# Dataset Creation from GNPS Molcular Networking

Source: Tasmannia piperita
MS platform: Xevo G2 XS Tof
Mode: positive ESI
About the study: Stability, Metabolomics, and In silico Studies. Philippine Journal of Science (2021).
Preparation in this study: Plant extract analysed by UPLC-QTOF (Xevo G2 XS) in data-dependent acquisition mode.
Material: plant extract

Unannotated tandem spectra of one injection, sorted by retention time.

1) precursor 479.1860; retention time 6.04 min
strong, 20-100%	461.3246,363.9034,301.1790,257.1571,245.2220,241.1923,228.1709,218.9968,215.1656,203.1392,200.9726,161.0573,147.0388,145.1027,139.0769,131.0858,106.0684,105.0678

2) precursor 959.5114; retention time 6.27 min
strong, 20-100%	682.3369,681.3485
weak, 0-20%	797.5164,683.3473,519.2864

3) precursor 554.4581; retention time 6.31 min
strong, 20-100%	536.4997,282.2765,264.2726,135.1148,121.1032,109.0987,107.0843,95.0831,93.0650,83.0828,81.0681,79.0526,69.0665,67.0513
weak, 0-20%	283.2880,272.2578,265.2713,60.0410

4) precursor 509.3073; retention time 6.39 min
strong, 20-100%	480.3464,479.3470,478.3441,477.3379,261.1819

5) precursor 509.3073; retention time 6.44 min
strong, 20-100%	481.3693,480.3464,479.3559,478.3307,477.3423,289.1862,271.1651,261.1819,257.1604,256.0984,241.1065,97.0281
weak, 0-20%	452.2949,371.1003,294.0249,203.0197,187.1574,156.9759

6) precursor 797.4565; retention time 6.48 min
strong, 20-100%	520.2986,519.2957
weak, 0-20%	335.2581

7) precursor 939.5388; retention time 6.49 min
strong, 20-100%	860.4643,798.5220,797.5106,777.5366,685.3865,684.3799,683.3527,660.3804,659.3661
weak, 0-20%	937.5870,886.6771,749.5256,682.3529,529.5515,497.2812,469.3436,341.2900,319.1314

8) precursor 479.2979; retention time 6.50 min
strong, 20-100%	257.1505
weak, 0-20%	258.1554

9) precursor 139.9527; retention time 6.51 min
strong, 20-100%	59.9253,57.9308
weak, 0-20%	128.0653,115.0545,100.9545,98.9581,89.0359,87.0146,80.9760,78.0481,77.0374,68.9951,67.9320,65.9601,62.9593,61.9246,60.9256,58.9364

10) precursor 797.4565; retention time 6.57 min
strong, 20-100%	521.3071,519.2957
weak, 0-20%	522.3119,520.2986,335.2544

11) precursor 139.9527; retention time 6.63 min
strong, 20-100%	115.0545,59.9237,57.9308
weak, 0-20%	128.0560,126.0451,102.0449,100.9565,98.9581,91.0588,89.0397,83.9279,77.0356,67.9303,63.0177,61.9262,60.9240,56.9585

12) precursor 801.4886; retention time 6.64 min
strong, 20-100%	522.3165,521.3071
weak, 0-20%	523.3130,520.2892,519.2910,337.2728
